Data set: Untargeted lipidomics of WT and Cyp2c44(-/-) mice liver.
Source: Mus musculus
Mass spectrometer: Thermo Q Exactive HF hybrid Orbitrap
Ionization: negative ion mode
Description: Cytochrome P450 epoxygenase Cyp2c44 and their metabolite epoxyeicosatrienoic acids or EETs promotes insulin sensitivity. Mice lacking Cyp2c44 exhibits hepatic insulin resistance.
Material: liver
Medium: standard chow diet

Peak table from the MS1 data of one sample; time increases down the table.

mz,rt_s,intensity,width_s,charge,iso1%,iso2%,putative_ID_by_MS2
768.519,493,2.0e6,5,-,-,-,
766.504,493,1.9e6,5,1,41,-,
826.561,494,9.4e7,5,1,50,14,
675.520,494,1.4e6,5,1,36,-,C41H71O7-
782.499,495,2.9e7,5,1,47,12,PS 36:4; C42H74NO10P [M-H]-
762.509,495,1.6e7,3,1,49,12,PE 38:6; C43H74NO8P [M-H]-
808.514,495,6.6e6,5,1,49,14,
748.493,495,5.9e6,5,1,47,13,PE 37:6; C42H72NO8P [M-H]-
812.547,495,5.6e6,3,1,50,16,
774.507,495,2.2e6,3,1,56,22,PE 39:7; C44H74NO8P [M-H]-
838.561,495,2.1e6,3,1,47,-,PC 37:5; C45H80NO8P [M+HCOO]-
832.515,495,1.6e6,5,-,-,-,
607.567,495,1.6e6,5,1,41,13,
822.533,495,1.3e6,5,-,-,-,
833.520,496,1.5e7,5,1,50,14,PI 34:2; C43H79O13P [M-H]-
773.535,496,2.9e6,3,-,-,-,PG 36:2; C42H79O10P [M-H]-
619.567,496,1.5e6,3,1,42,-,
877.579,497,8.0e6,8,-,-,-,
850.561,498,1.4e8,8,1,53,-,PC 38:6; C46H80NO8P [M+HCOO]-
745.504,499,1.9e6,6,1,50,-,
876.576,501,1.5e7,8,-,-,-,PC 40:7; C48H82NO8P [M+HCOO]-
808.515,501,4.6e6,5,1,47,13,PS 38:5; C44H76NO10P [M-H]-
736.493,501,4.5e6,6,1,47,-,
844.551,501,2.9e6,5,1,57,-,
878.584,501,2.7e6,9,1,37,-,
871.534,502,1.8e7,5,1,51,16,PI 37:4; C46H81O13P [M-H]-
738.509,502,1.5e7,4,1,46,11,PE 36:4; C41H74NO8P [M-H]-
712.493,502,6.0e6,5,1,43,11,PE 34:3; C39H72NO8P [M-H]-
790.541,502,5.7e6,4,1,50,12,C45H78NO8P [M-H]-
814.562,502,4.9e6,4,1,51,-,PC 35:3; C43H80NO8P [M+HCOO]-
859.534,502,3.1e6,4,1,51,17,
750.508,502,1.3e6,5,-,-,-,PE 37:5; C42H74NO8P [M-H]-
852.571,503,3.4e7,12,1,53,15,PC 38:5; C46H82NO8P [M+HCOO]-
740.547,503,2.2e6,6,1,44,10,
826.562,504,1.5e8,6,1,50,15,
909.550,505,5.7e6,5,1,57,20,PI 40:6; C49H83O13P [M-H]-
762.509,506,9.0e7,10,1,49,-,PE 38:6; C43H74NO8P [M-H]-
788.525,506,1.8e7,10,1,53,-,PE 40:7; C45H76NO8P [M-H]-
776.546,506,8.8e6,5,1,47,12,
1544.071,506,4.3e6,4,1,99,60,
864.576,506,3.5e6,8,1,52,17,PC 39:6; C47H82NO8P [M+HCOO]-
820.551,506,2.2e6,5,1,45,-,C46H79NO9P-
1526.023,506,2.1e6,5,1,94,46,
848.544,506,1.3e6,4,1,55,-,
1570.086,506,1.3e6,4,1,95,57,
834.529,508,3.8e7,4,1,51,15,C46H77NO10P-
1520.071,508,4.4e6,8,1,92,-,
802.561,509,1.1e8,7,1,49,14,
1560.123,509,4.2e6,6,1,90,45,
747.567,509,3.9e6,6,1,46,11,
885.550,512,8.9e7,7,1,53,-,
1522.080,512,2.1e6,8,1,56,-,
829.580,513,8.0e6,6,1,30,-,
852.577,513,2.2e6,6,1,43,-,
738.509,515,4.1e7,4,1,47,-,
810.530,515,3.4e7,6,1,48,14,
861.551,515,1.4e7,6,1,50,15,PI 36:2; C45H83O13P [M-H]-
797.605,515,3.5e6,4,1,42,-,
840.576,515,3.2e6,4,1,49,-,
878.593,516,7.6e7,6,1,56,17,C48H84NO8P [M+HCOO]-
773.534,516,1.3e7,6,1,46,14,PG 36:2; C42H79O10P [M-H]-
746.514,516,1.3e7,4,1,51,-,
776.523,516,5.6e6,4,1,48,21,
772.529,516,2.5e6,4,-,-,-,
838.597,516,1.3e6,6,-,-,-,
714.509,517,1.7e8,5,1,44,11,
740.524,517,6.7e7,6,1,46,11,
764.523,517,3.9e7,9,1,48,19,
786.530,517,3.1e7,5,1,47,-,PS 36:2; C42H78NO10P [M-H]-
911.566,517,3.7e6,4,1,54,-,
1548.102,517,2.9e6,4,1,96,-,
848.545,517,2.7e6,4,1,53,23,
887.566,518,8.4e7,5,1,52,16,
899.566,518,1.9e7,3,1,53,17,PI 39:4; C48H85O13P [M-H]-
816.578,518,1.2e7,5,1,49,38,PC 35:2; C43H82NO8P [M+HCOO]-
799.550,518,3.9e6,5,1,63,21,PG 38:3; C44H81O10P [M-H]-
761.535,518,3.6e6,3,-,-,-,PG 35:1; C41H79O10P [M-H]-
825.567,518,3.6e6,3,1,59,21,
749.581,518,1.3e6,5,1,46,-,
591.572,518,1.3e6,6,1,47,12,
748.529,519,1.2e7,4,1,48,14,
881.607,519,4.2e6,8,1,30,7,
837.548,519,1.6e6,9,1,38,-,
568.494,519,1.6e6,4,-,-,-,C34H66NO5-
854.593,520,1.1e8,4,1,53,16,PC 38:4; C46H84NO8P [M+HCOO]-
722.514,520,8.9e6,6,1,47,12,C41H73NO7P-
752.524,520,6.1e6,6,1,46,13,PE 37:4; C42H76NO8P [M-H]-
804.577,523,7.4e7,6,1,49,13,
1564.155,523,2.6e6,4,1,99,47,
790.541,524,7.9e7,6,1,49,14,
778.562,524,1.2e7,5,1,46,12,
1550.118,524,3.6e6,5,1,97,-,
1582.086,524,1.8e6,5,1,89,51,
1576.133,525,3.4e6,5,1,98,54,
1590.169,525,1.8e6,5,1,92,48,
830.593,526,9.0e7,5,1,50,14,PC 36:2; C44H84NO8P [M+HCOO]-
913.582,526,1.3e6,6,1,54,17,PI 40:4; C49H87O13P [M-H]-
582.510,527,2.3e7,5,1,40,8,
775.597,527,4.5e6,5,1,50,-,SM 36:1;O2; C41H83N2O6P [M+HCOO]-
1552.131,527,4.4e6,7,1,100,46,
